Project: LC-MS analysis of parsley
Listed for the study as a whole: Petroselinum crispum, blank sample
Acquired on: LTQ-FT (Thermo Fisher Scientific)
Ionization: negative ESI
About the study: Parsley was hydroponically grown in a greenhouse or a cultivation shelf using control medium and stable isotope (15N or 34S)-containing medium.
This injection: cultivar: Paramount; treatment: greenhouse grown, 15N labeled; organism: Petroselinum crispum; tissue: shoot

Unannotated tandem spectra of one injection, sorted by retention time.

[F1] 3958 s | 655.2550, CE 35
321.1340(100)
289.1763(23)
611.1619(19)
595.2657(19)
332.8539(13)
303.3324(6)
637.3868(6)
271.1181(5)
593.3787(5)
291.2015(5)
551.2688(5)
263.1281(4)
624.7897(3)
609.3130(3)
622.5911(3)
607.3956(2)
565.2415(2)
537.9651(2)
587.4584(2)
258.9998(2)
625.4102(2)

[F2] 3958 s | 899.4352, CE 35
855.3366(100)
837.4179(6)
881.3953(5)
811.4094(3)
517.3272(3)
767.3662(2)

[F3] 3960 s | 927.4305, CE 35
883.4043(100)
795.4476(84)
839.4280(79)
909.3965(27)
865.2872(13)
563.3970(12)
794.8295(8)
651.3138(8)
545.2255(6)
677.2437(5)
777.4053(5)
589.2751(4)
353.3163(4)
821.4601(4)
309.2559(4)
695.2886(3)
796.2068(3)
327.2191(3)

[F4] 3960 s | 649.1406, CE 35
606.2589(100)
605.6072(26)
604.0244(9)
604.6585(8)
607.5092(8)
562.0252(5)
497.7084(5)
636.3737(5)
588.4379(5)
283.9722(5)
449.3430(5)
587.5721(5)
407.6850(4)
508.2567(4)
443.8649(4)
632.3162(3)
631.3589(3)
399.2122(3)
548.1415(2)
242.2784(2)
308.1995(2)
397.2459(2)
517.2891(2)

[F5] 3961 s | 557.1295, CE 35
513.1597(100)
471.0690(4)
539.1633(4)

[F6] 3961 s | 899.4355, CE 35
855.3282(100)
881.4639(9)
811.3735(6)
837.2929(5)
749.2010(4)
767.2673(3)
856.0581(3)
517.1803(3)

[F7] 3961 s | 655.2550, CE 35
321.2047(100)
611.3470(22)
637.1688(15)
289.2635(13)
595.5040(9)
333.1391(9)
610.5894(8)
291.1723(7)
303.2650(7)
593.1265(5)
551.2767(5)
271.0173(4)
519.1618(4)
608.8276(4)
594.8033(3)
385.1750(3)
259.2121(2)
263.1132(2)

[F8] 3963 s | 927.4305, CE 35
883.4012(100)
795.3396(88)
839.3799(72)
909.4664(25)
563.2324(19)
865.4300(10)
821.3809(9)
651.3109(8)
545.3018(7)
327.2695(5)
309.1309(5)
777.4991(4)
695.3129(3)
796.3508(3)
353.2308(3)

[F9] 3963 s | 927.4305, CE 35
884.4262(100)
796.4429(77)
840.3846(64)
866.2473(15)
564.2409(13)
910.5797(11)
795.3040(10)
696.1817(6)
909.9794(6)
822.4184(5)
651.3503(5)
563.3538(4)
778.5560(4)
545.1948(3)
634.2702(3)
590.1561(3)
652.3245(3)
308.9244(2)
762.3972(2)
327.3187(2)
546.2977(2)
766.0574(2)

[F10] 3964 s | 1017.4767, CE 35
309.0402(100)
999.1118(47)
972.9084(33)
999.7280(20)
377.3400(14)
945.1261(13)
841.4362(11)
324.9879(11)
886.9545(11)
969.4110(11)
308.1705(10)
685.5403(10)
929.6951(8)
872.7065(8)
981.2266(7)
988.8281(7)

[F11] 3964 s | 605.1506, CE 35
564.2366(100)
269.0897(58)
270.0462(55)
546.2606(31)
474.1936(30)
473.1520(11)
563.4377(11)
545.4905(8)
444.1553(3)
562.4149(3)
432.2505(2)
587.8978(2)
443.2120(2)

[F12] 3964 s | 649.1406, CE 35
606.4131(100)
605.7778(33)
604.3071(23)
631.3314(17)
632.5168(11)
552.0538(11)
574.3504(9)
587.6998(9)
488.7267(8)
627.0336(8)
588.3632(7)
618.2322(6)
519.2673(5)
575.3297(4)
590.2401(3)
314.9092(3)
613.9413(3)
596.2075(3)
314.2964(2)
561.1235(2)
526.4129(2)
559.2189(2)
300.2213(2)

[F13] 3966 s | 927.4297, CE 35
883.3862(100)
795.3826(82)
839.3559(74)
909.2441(21)
563.1847(13)
865.3412(12)
651.3392(10)
545.3405(9)
821.3022(8)
777.3546(5)
633.5042(5)
796.2831(4)
309.2998(3)
327.1911(2)
765.3304(2)
353.1635(2)

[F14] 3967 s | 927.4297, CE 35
884.4016(100)
840.3184(71)
796.4665(69)
910.4755(15)
795.6268(14)
866.5314(11)
563.3024(7)
564.2910(6)
822.4417(5)
546.1992(5)
545.3035(4)
652.2943(3)
865.9276(3)
353.1866(3)
651.4976(2)
778.3685(2)

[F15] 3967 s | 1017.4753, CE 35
309.1021(100)
999.1545(49)
919.3103(12)
973.1089(12)
924.3004(11)
955.5220(10)
789.4142(9)
829.3821(7)
867.0848(6)
494.1204(6)
795.5143(6)
927.1549(6)
939.7898(3)

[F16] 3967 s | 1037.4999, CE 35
1019.2947(100)
309.2169(67)
1001.3524(47)
975.3448(21)
641.2496(16)
891.3977(16)
761.0807(15)
664.3457(11)
588.1167(11)
290.9711(11)
879.3069(10)
907.4270(10)
903.2465(9)
307.9738(7)
545.4471(7)
1020.0240(6)
889.3386(6)
587.0500(6)
546.2719(5)
1000.3672(5)
735.3611(5)
680.0021(4)
563.5103(4)
337.2427(4)
377.2513(4)
861.5835(3)

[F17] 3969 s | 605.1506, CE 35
269.1072(100)
563.1592(64)
545.1846(38)
473.1427(32)
311.0540(6)
443.2125(4)
455.1971(4)
587.2578(4)

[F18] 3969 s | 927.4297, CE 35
884.3754(100)
796.4559(67)
840.3419(56)
910.2036(12)
795.4340(11)
866.4706(9)
839.3924(8)
822.4120(7)
563.1988(6)
564.2740(5)
652.4608(4)
808.4073(4)
651.2148(4)
309.2352(3)
545.3268(2)
911.0896(2)
766.2482(2)
354.2772(2)
633.5534(2)

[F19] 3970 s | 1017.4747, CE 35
309.0644(100)
999.3728(28)
981.4175(14)
901.1033(11)
973.4062(10)
879.8802(8)
684.9379(6)
1007.1406(6)
955.1830(6)
291.0441(6)
427.0361(5)
971.2078(4)
852.9751(3)
881.4852(3)
433.1537(2)
945.8210(2)

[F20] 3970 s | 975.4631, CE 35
309.0879(100)
913.4285(24)
957.1389(18)
275.1759(8)
444.2602(7)
559.2731(6)
931.0970(5)
829.2750(4)
960.1252(4)
744.8945(3)
907.5439(2)

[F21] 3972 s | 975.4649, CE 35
309.1578(100)
957.0430(20)
913.5368(13)
957.6490(12)
308.0798(8)
291.1996(6)
845.4527(6)
605.2917(5)
545.1088(4)
931.3893(3)
659.0168(3)
869.3140(3)
704.9089(3)
643.7300(2)
474.3140(2)
946.2549(2)

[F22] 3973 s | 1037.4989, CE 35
309.0984(100)
1019.3434(62)
1001.3337(61)
975.5677(33)
949.3231(22)
907.4346(16)
833.1364(15)
727.3361(12)
994.6947(12)
784.4788(10)
1001.9847(9)
1033.7754(9)
641.1019(9)
961.3910(9)
957.2859(8)
884.9893(7)
974.8298(7)
843.5728(7)
579.3042(7)
699.3829(7)
587.0538(5)
541.3184(5)
1005.1942(5)
310.1340(4)
1009.6200(4)
707.8243(4)
581.9797(4)
377.1363(3)

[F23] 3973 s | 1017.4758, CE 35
309.1315(100)
430.8747(24)
1000.1467(23)
974.4834(15)
309.8110(14)
307.9512(13)
976.5099(12)
870.3605(12)
733.7653(8)
932.2888(8)
515.9736(7)
724.9147(6)
545.2603(6)
762.5341(4)

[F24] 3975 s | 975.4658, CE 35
309.1202(100)
957.2250(23)
913.0812(17)
913.7465(7)
307.9766(6)
960.4218(5)
291.3513(5)
930.9164(3)
849.0667(3)
419.2567(2)
687.4621(2)

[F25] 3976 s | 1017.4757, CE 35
309.1397(100)
1000.2705(83)
310.1699(71)
956.4962(27)
291.1644(15)
792.3210(14)
800.6313(12)
972.0286(10)
702.9554(10)
888.5524(8)
554.1803(8)
587.4806(7)
786.3737(5)
778.6060(4)

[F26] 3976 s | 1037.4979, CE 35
309.1558(100)
1019.3334(37)
1001.2637(28)
975.3447(22)
377.0412(18)
957.2031(11)
809.1748(7)
871.4834(6)
311.3224(5)
864.6199(4)
291.3536(4)
647.7703(4)
907.5818(3)
586.9200(3)
807.5370(3)
845.5299(3)
975.9548(3)
908.2241(3)
917.3698(3)
705.5568(3)
815.1326(3)
891.2782(3)
981.6102(3)
761.3748(3)
603.1003(2)
588.6102(2)
961.4872(2)
699.0541(2)

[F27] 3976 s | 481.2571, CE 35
245.1221(100)
253.2670(17)
152.9391(12)
463.5053(3)
437.3196(3)
227.1755(3)
435.0682(2)
331.0621(2)

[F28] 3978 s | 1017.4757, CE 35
309.1601(100)
310.1508(20)
308.2242(11)
1000.0028(10)
974.2395(6)
1000.6509(6)
955.7457(4)
956.8208(4)
938.7305(4)
978.8643(4)
992.6954(3)
428.2239(3)
881.7596(2)
958.3726(2)

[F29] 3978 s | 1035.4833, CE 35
1017.3839(100)
605.1351(86)
473.3279(48)
999.2937(36)
587.0825(36)
309.3317(13)
973.3601(12)
697.3528(8)
1003.3529(8)
725.2023(8)
474.2180(7)
856.1136(7)
658.9620(7)
1013.3105(7)
613.8685(7)
417.3942(5)

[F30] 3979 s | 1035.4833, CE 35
587.2333(100)
1018.3176(43)
308.9136(41)
308.1837(32)
377.2563(23)
974.4865(17)
906.2369(16)
1000.2334(15)
704.8853(13)
341.3118(12)
994.6836(11)
545.5261(10)
536.3494(8)
964.5784(8)
359.1810(6)
880.2076(6)

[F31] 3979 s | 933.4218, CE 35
811.2787(100)
855.2983(86)
889.2964(60)
767.3908(10)
639.2299(9)
813.3451(8)
759.2780(8)
777.2287(7)
522.4634(7)
749.4683(7)
915.0725(4)
821.3671(4)
916.7924(3)
843.1989(3)
890.1342(3)
837.7133(3)
265.0427(3)
845.4356(2)
777.8508(2)
516.9385(2)

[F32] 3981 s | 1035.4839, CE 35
309.1706(100)
587.3268(80)
704.7771(74)
993.1985(62)
703.8285(60)
1017.2643(57)
863.9698(51)
473.2724(30)
991.5884(27)
981.7908(24)
346.8483(22)
973.1804(21)
605.0251(21)
741.2011(20)
999.3035(20)
985.2312(19)
926.9567(19)
905.2401(14)
863.3325(12)
563.1556(11)
975.6409(10)
868.2458(10)
697.3943(9)
350.0682(9)

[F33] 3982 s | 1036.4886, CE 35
974.3582(100)
884.2389(36)
921.5737(30)
1018.2634(24)
971.8430(23)
760.6425(22)
1019.9153(21)
1000.1232(18)
587.1987(18)
545.5764(15)
888.1716(13)
1000.8022(12)
1009.8008(12)
797.7787(9)
956.1265(9)
309.3020(9)
991.8401(9)
958.1581(8)
310.1509(6)
723.6625(6)

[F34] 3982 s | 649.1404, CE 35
606.2332(100)
604.4003(28)
578.4179(13)
632.7491(9)
589.7708(7)
533.3873(7)
439.1611(6)
631.5601(6)
379.1018(6)
442.8583(6)
618.1227(5)
619.8625(5)
398.3693(4)
603.3494(4)
587.2128(4)
560.2063(4)
319.1825(3)
504.2521(3)
267.9292(3)
487.8307(2)
617.2999(2)
501.5089(2)
614.0479(2)
448.2406(2)
551.5775(2)
309.2185(2)

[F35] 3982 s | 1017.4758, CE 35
309.0553(100)
1001.2678(62)
311.2741(52)
310.2138(21)
923.7758(21)
903.3181(17)
438.9789(16)
974.9963(13)
563.3677(13)
939.4912(10)
291.1193(10)
931.7922(9)
957.7152(9)
393.4079(7)
297.2380(7)
843.0800(7)
933.1167(6)
901.7710(6)

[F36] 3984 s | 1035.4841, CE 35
309.1258(100)
955.5005(77)
1017.0674(76)
973.3870(74)
991.8177(62)
659.3340(33)
999.4811(30)
1017.8203(24)
793.1897(18)
639.4493(16)
989.0804(13)
935.2653(13)
936.9818(11)
671.1790(11)
587.4313(11)
861.9388(10)
470.8705(9)
888.8755(9)
1007.2108(8)
632.9377(8)
859.6233(7)
703.2908(6)
843.2968(5)

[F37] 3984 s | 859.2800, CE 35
727.1786(100)

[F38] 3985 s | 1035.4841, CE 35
1018.2783(100)
989.9196(63)
308.1827(54)
473.1924(44)
870.6622(36)
769.3651(29)
1000.3601(24)
588.6785(22)
474.2106(13)
660.1943(11)
1006.4526(11)
912.8289(9)
309.1937(9)
606.1250(9)
956.6918(9)

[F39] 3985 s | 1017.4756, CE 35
309.0467(100)
1001.4172(72)
311.2026(56)
309.9499(42)
1000.7927(25)
957.3698(14)
709.5261(13)
619.2719(11)
922.9939(9)
951.0002(7)
956.0961(7)
887.6580(7)
585.5552(6)
587.4761(5)
815.4993(5)
923.5953(5)
579.6113(4)
983.4636(4)
987.4398(4)

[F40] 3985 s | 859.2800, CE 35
728.2415(100)
727.3438(32)

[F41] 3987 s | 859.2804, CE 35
727.1148(100)

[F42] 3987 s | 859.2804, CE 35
728.2995(100)
727.4234(24)

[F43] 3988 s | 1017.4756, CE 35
309.0336(100)
310.1443(57)
311.1228(41)
943.7603(23)
957.1937(19)
291.3040(16)
823.9729(14)
890.6669(13)
308.0015(12)
989.2080(9)
1001.6187(6)
975.2225(5)

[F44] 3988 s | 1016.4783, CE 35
308.2163(100)
881.7994(20)
998.2107(19)
290.2026(10)
880.8557(8)
980.5498(7)
588.2191(7)
754.9995(6)
820.1515(6)
998.9231(6)
627.4526(3)

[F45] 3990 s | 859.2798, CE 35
727.1663(100)

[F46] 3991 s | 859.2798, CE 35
728.1732(100)
727.3378(20)

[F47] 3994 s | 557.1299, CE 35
513.1304(100)
539.4292(5)
349.1662(5)
471.2940(3)
510.1588(2)
538.3290(2)

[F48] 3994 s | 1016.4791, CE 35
308.1656(100)
998.4606(26)
969.7668(24)
940.4321(23)
871.4049(16)
954.2924(11)
634.9692(11)
633.3845(6)
953.2715(5)

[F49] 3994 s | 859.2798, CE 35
729.2087(100)
728.2136(26)
727.2724(7)
811.4260(6)
829.0908(5)
842.6646(3)
591.0352(3)
773.0483(2)
817.2418(2)

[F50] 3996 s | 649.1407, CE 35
605.1411(100)
617.2076(4)
630.5266(4)
397.1775(3)
588.2928(3)
571.3878(3)
561.1542(2)
603.5511(2)

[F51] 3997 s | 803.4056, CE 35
785.4456(100)
609.2631(10)
757.2078(5)
591.3172(5)
759.3874(4)
273.2580(3)
499.4526(3)
693.0694(3)
743.6757(3)
454.3285(2)
712.1191(2)
607.3746(2)
641.7097(2)
415.1523(2)
